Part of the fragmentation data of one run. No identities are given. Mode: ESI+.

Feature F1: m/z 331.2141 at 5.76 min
m/z|интенсивность
331.2138|1000
299.1425|362
284.1184|185
285.1227|61
300.1427|58
283.1102|35
149.1097|29
270.1004|24
271.1142|21
297.1227|19
315.1331|18
107.0562|18
133.0771|18
144.0582|18

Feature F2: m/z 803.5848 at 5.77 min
m/z|интенсивность
449.2976|1000
450.3015|333
783.4836|308
524.3343|227
784.4862|121
331.2144|119
723.4639|98
479.2740|87
525.3386|69
178.0665|63
383.2455|55
683.4294|54
365.2358|52
451.3064|45

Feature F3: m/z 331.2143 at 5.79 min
m/z|интенсивность
331.2144|1000
299.1431|258
284.1184|160
300.1439|59
285.1218|42
271.1082|28
329.1558|19
301.1536|16
107.0579|15
158.0732|15
298.1296|15
286.1325|13
149.1085|11
270.1016|11

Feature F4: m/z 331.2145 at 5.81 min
m/z|интенсивность
331.2142|1000
299.1427|448
284.1176|264
285.1256|73
300.1470|69
168.0588|42
298.1335|41
109.0744|40
270.0985|39
269.0951|39
283.1123|38
271.1057|33
286.1361|30
147.0946|27

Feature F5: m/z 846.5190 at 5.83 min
m/z|интенсивность
846.5175|1000
346.1169|94
184.0537|34
347.1221|19
286.0951|16
539.2939|15
322.1180|15
331.2133|11
625.4069|11
178.0680|9
540.2988|8
202.0681|7
844.5077|7
299.1421|5

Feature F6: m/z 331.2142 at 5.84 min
m/z|интенсивность
331.2133|1000
299.1415|268
284.1166|142
285.1234|73
300.1468|41
95.0575|28
133.0783|27
283.1110|24
271.1120|23
119.0607|21
269.0946|19
286.1305|19
121.0747|18
298.1341|18

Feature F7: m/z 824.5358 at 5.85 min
m/z|интенсивность
178.0661|1000
322.1168|734
324.1319|265
256.0824|232
228.0869|231
118.0399|229
306.1193|219
288.1107|212
290.0896|194
451.3166|174
146.0369|169
304.1058|162
188.0512|128
441.3681|123

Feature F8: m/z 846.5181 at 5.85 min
m/z|интенсивность
846.5171|1000
184.0535|376
322.1185|245
346.1168|132
344.0998|94
539.2968|70
178.0670|66
451.3153|60
844.5018|57
340.1276|56
299.1415|50
843.4855|42
331.2164|42
304.1087|38

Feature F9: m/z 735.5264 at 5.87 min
m/z|интенсивность
735.5261|1000
173.1335|7

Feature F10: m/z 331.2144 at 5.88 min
m/z|интенсивность
299.1418|1000
284.1169|469
300.1452|173
285.1222|168
283.1100|130
331.2119|115
301.1502|91
271.1076|86
269.0956|81
95.0583|81
133.0777|69
144.0578|67
298.1338|60
270.0992|59

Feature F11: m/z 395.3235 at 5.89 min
m/z|интенсивность
211.1304|1000
251.1633|896
157.0793|894
249.1487|658
69.0380|638
197.1133|593
199.1293|567
375.2959|536
223.1312|495
250.1559|491
83.0556|489
253.1807|480
209.1152|471
159.0952|462

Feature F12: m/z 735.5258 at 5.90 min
m/z|интенсивность
735.5253|1000
173.1329|7

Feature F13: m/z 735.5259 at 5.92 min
m/z|интенсивность
735.5255|1000
173.1333|6

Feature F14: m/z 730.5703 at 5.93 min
m/z|интенсивность
173.1330|1000
115.0854|542
117.0646|221
231.1795|159
730.5681|145
174.1366|131
175.1130|64
116.0888|44
233.1588|42
289.2224|41
101.0689|30
232.1818|29
391.2897|26
159.1157|22

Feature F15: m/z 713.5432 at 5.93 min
m/z|интенсивность
173.1331|1000
115.0855|917
526.3499|380
697.4442|342
117.0641|313
481.2906|292
698.4458|218
365.2582|200
231.1768|190
527.3552|166
174.1359|160
287.1401|156
693.4789|137
711.4079|136

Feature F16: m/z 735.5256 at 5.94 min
m/z|интенсивность
735.5255|1000
733.4924|9
733.4362|7
299.1384|7
188.0894|6

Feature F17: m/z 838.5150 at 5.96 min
m/z|интенсивность
322.1178|1000
178.0664|321
323.1216|181
382.1423|125
188.0519|118
220.0799|102
304.1063|101
254.0665|77
146.0368|63
272.0793|61
118.0394|50
290.0908|39
421.3407|32
324.1221|32

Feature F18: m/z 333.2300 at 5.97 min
m/z|интенсивность
299.1428|1000
333.2301|659
284.1175|509
300.1439|192
285.1227|175
331.1291|94
286.1306|74
283.1091|70
144.0551|69
168.0582|65
301.1502|56
331.1730|55
270.0959|49
298.1365|49

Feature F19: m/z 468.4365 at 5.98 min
m/z|интенсивность
368.3445|1000
311.2834|592
468.4360|541
369.3463|283
328.3110|153
312.2875|129
102.0630|70
370.3491|49
123.0908|43
329.3142|36
85.0352|30
412.3678|28
187.1277|23
313.2910|22

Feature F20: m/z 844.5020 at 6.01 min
m/z|интенсивность
844.5026|1000
523.2997|203
345.1500|200
346.1150|180
842.5065|93
344.1031|86
416.3066|84
184.0532|79
524.3034|64
299.1429|58
489.2971|47
346.1494|46
341.1802|40
379.2733|40

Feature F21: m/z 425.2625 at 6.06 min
m/z|интенсивность
137.0363|1000
265.1442|532
249.1470|524
247.1333|500
175.0551|399
248.1396|320
239.1292|256
107.0594|246
266.1496|231
373.2823|201
225.1092|188
267.1576|186
133.0768|185
232.1082|176

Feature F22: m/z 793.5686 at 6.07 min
m/z|интенсивность
793.5690|1000
173.1333|9
436.3353|8
115.0855|5

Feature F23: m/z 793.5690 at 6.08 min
m/z|интенсивность
793.5691|1000
173.1325|7

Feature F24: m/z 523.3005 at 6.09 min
m/z|интенсивность
523.2999|1000
184.0534|412
433.2855|155
337.2639|128
104.0788|64
520.3418|52
521.3329|49
86.0671|46
434.2895|43
185.0562|37
124.9754|36
299.1436|30
435.3044|25
417.2910|25

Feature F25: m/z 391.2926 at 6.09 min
m/z|интенсивность
375.2966|1000
172.0907|969
249.1483|676
250.1560|489
227.1257|484
157.0780|482
209.1160|460
197.1136|451
237.1492|392
247.1337|344
265.1450|313
268.1679|281
233.1180|279
376.3007|271

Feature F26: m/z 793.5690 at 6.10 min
m/z|интенсивность
793.5687|1000
173.1334|7

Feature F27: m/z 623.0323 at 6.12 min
m/z|интенсивность
623.0308|1000
540.0029|837
477.9841|357
558.0137|279
393.9631|168
475.9882|140
455.9811|118
541.0052|115
415.9664|109
413.9712|90
331.9437|77
351.9510|50
457.9781|47
395.9599|46

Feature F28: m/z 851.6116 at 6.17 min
m/z|интенсивность
851.6108|1000
848.7380|12
173.1325|12
848.4610|11
322.1171|9
849.7454|8
849.4625|7
115.0862|7
174.1373|6

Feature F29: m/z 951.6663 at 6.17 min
m/z|интенсивность
951.6656|1000
525.2827|59
447.3375|41
322.1142|40
465.3310|37
157.0973|35
299.1406|30
526.2888|30
447.2817|28
465.2955|26
449.2969|24
467.3075|24
448.3480|21
128.0060|21

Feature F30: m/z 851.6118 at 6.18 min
m/z|интенсивность
851.6118|1000
173.1334|13
115.0863|8
848.6599|5
848.4613|5

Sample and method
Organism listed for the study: Several mushrooms species
Instrument: impact HD
Setting: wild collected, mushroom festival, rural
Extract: methanol
Material: mushroom fruiting body tissue
Study: Mount Pisgah Mushrooms 2019 Samples
Repository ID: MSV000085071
